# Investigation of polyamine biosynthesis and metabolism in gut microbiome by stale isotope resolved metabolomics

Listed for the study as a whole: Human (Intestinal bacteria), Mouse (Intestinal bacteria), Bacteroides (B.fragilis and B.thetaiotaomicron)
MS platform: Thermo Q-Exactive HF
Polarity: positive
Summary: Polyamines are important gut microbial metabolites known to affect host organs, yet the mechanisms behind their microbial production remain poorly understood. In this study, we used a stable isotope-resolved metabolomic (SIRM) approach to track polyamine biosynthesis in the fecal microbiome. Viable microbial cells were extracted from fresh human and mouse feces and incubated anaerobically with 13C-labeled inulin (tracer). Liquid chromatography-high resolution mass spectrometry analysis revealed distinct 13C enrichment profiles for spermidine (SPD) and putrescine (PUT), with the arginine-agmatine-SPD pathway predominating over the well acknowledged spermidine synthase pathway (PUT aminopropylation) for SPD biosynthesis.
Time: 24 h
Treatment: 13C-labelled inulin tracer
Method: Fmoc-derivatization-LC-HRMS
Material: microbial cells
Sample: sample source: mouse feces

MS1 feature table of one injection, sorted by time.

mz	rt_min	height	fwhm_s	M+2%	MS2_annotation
131.1623	17.88	1.8e7	2	-
99.0807	17.91	6.9e6	13	-
98.5123	17.92	7.5e6	1	-
113.9638	17.92	7.2e6	6	-
131.1624	17.93	1.7e7	2	-
113.9638	17.97	6.8e6	8	-
98.5123	17.97	5.9e6	5	-
131.1623	17.99	1.8e7	1	-
98.5123	18.03	5.8e6	5	-
99.0807	18.04	6.5e6	5	-
99.0807	18.08	6.2e6	2	-
113.9638	18.11	5.9e6	4	-
131.1623	18.11	1.6e7	2	-
99.0807	18.13	6.5e6	3	-
113.9638	18.16	6.1e6	2	-
99.0807	18.17	6.7e6	4	-
113.9638	18.19	5.4e6	8	-
107.0493	18.22	1.2e7	12	-
99.0807	18.23	6.4e6	2	-
99.0807	18.25	6.3e6	2	-
130.1590	18.32	2.0e8	37	-	C8H20N+
99.0807	18.36	6.7e6	10	-
131.1623	18.38	1.6e7	1	-
131.1623	18.45	1.6e7	1	-
99.0807	18.47	6.5e6	6	-
107.0493	18.73	1.2e7	17	-
99.0807	18.74	6.6e6	10	-
107.0493	18.79	1.1e7	3	-
99.0807	18.81	6.8e6	3	-
107.0493	18.84	1.2e7	4	-
99.0807	18.86	6.8e6	3	-
131.1623	18.87	1.5e7	1	-
130.1589	18.90	1.9e8	3	-	C8H20N+
99.0807	18.95	6.6e6	3	-
107.0494	18.99	1.1e7	2	-
107.0493	19.00	1.2e7	7	-
99.0807	19.01	6.8e6	5	-
99.0807	19.08	7.2e6	3	-
130.1589	19.13	1.8e8	66	-	C8H20N+
99.0807	19.23	7.1e6	3	-
107.0493	19.24	1.2e7	8	-
99.0807	19.30	6.9e6	5	-
101.0600	19.31	6.1e6	173	-
131.1623	19.32	1.5e7	1	-
107.0493	19.43	1.2e7	9	-
99.0807	19.43	7.0e6	7	-
131.1623	19.55	1.4e7	2	-
223.0632	19.63	7.1e6	184	-
107.0493	19.64	1.3e7	8	-
107.0493	19.65	1.1e7	2	-
99.0807	19.69	7.5e6	15	-
107.0493	19.73	1.2e7	3	-
107.0493	19.84	1.2e7	11	-
99.0807	19.85	7.3e6	6	-
99.0807	19.88	7.1e6	1	-
130.1589	20.08	1.6e7	3	-
130.1590	20.19	2.0e7	2	-
107.0493	20.20	8.2e6	2	-
130.1590	20.24	1.8e7	3	-
130.1588	20.38	3.6e7	10	-	C8H20N+
107.0492	20.38	1.4e7	11	-
223.0631	20.38	8.7e6	11	9
104.0496	20.38	7.2e6	11	-
101.0599	20.38	7.1e6	6	-
99.0807	20.38	6.8e6	2	-
130.1589	20.62	3.5e7	4	-	C8H20N+
107.0492	20.62	1.3e7	3	-
223.0631	20.62	8.4e6	3	-
104.0496	20.62	7.0e6	2	-
101.0599	20.62	6.8e6	2	-
99.0806	20.62	6.5e6	2	-
130.1589	20.75	2.6e7	2	-
107.0493	20.75	1.3e7	2	-
223.0633	20.75	9.0e6	1	9
104.0497	20.75	7.2e6	2	-
101.0600	20.75	6.9e6	2	-
149.0231	20.75	5.6e6	2	-
297.0821	20.75	5.4e6	1	-
130.1589	21.39	3.1e7	3	-
107.0494	21.43	1.7e7	2	-
99.0808	21.43	8.3e6	4	-
158.0026	21.43	7.7e6	15	1
89.0601	21.43	5.5e6	5	-
130.1590	21.44	6.4e7	2	-	C8H20N+
107.0493	21.49	1.6e7	9	-
104.0497	21.49	8.4e6	4	-
99.0807	21.53	6.3e6	1	-
89.0601	21.53	5.3e6	2	-
130.1589	21.54	2.9e7	10	-	C8H20N+
128.9507	21.58	6.9e6	15	-
89.0601	21.62	5.4e6	4	-
128.9507	21.67	7.7e6	6	-
158.9611	21.67	6.9e6	6	-
158.0026	21.67	6.1e6	2	-
101.0600	21.69	9.5e6	3	-
297.0820	21.69	8.3e6	5	-
99.0807	21.69	9.9e6	3	-
89.0601	21.69	6.5e6	3	-
89.0601	21.73	6.3e6	2	-
223.0632	21.77	1.5e7	7	-
99.0807	21.77	1.1e7	12	-
101.0600	21.77	1.0e7	9	-
297.0820	21.77	8.8e6	4	-
299.0613	21.77	6.8e6	3	-
89.0601	21.80	6.9e6	2	-
281.0501	21.82	6.0e6	2	-
299.0613	21.85	6.3e6	2	-
107.0493	21.90	2.1e7	12	-
104.0497	21.90	1.1e7	19	-
128.9507	21.91	7.9e6	6	-
158.0026	21.91	6.4e6	4	-
223.0633	21.94	1.4e7	18	10
99.0808	21.94	9.9e6	5	-
297.0821	21.94	8.7e6	6	-
299.0613	21.94	6.6e6	4	-
130.1589	21.96	3.4e7	10	-	C8H20N+
107.0493	22.05	2.1e7	6	-
104.0497	22.05	1.1e7	5	-
99.0807	22.05	1.1e7	5	-
101.0600	22.05	1.0e7	7	-
89.0601	22.06	7.0e6	6	-
101.0600	22.07	1.0e7	2	-
107.0494	22.09	2.1e7	1	-
149.0231	22.09	1.1e7	32	-
107.0493	22.11	2.1e7	6	-
99.0807	22.13	1.0e7	3	-
89.0601	22.13	6.9e6	4	-
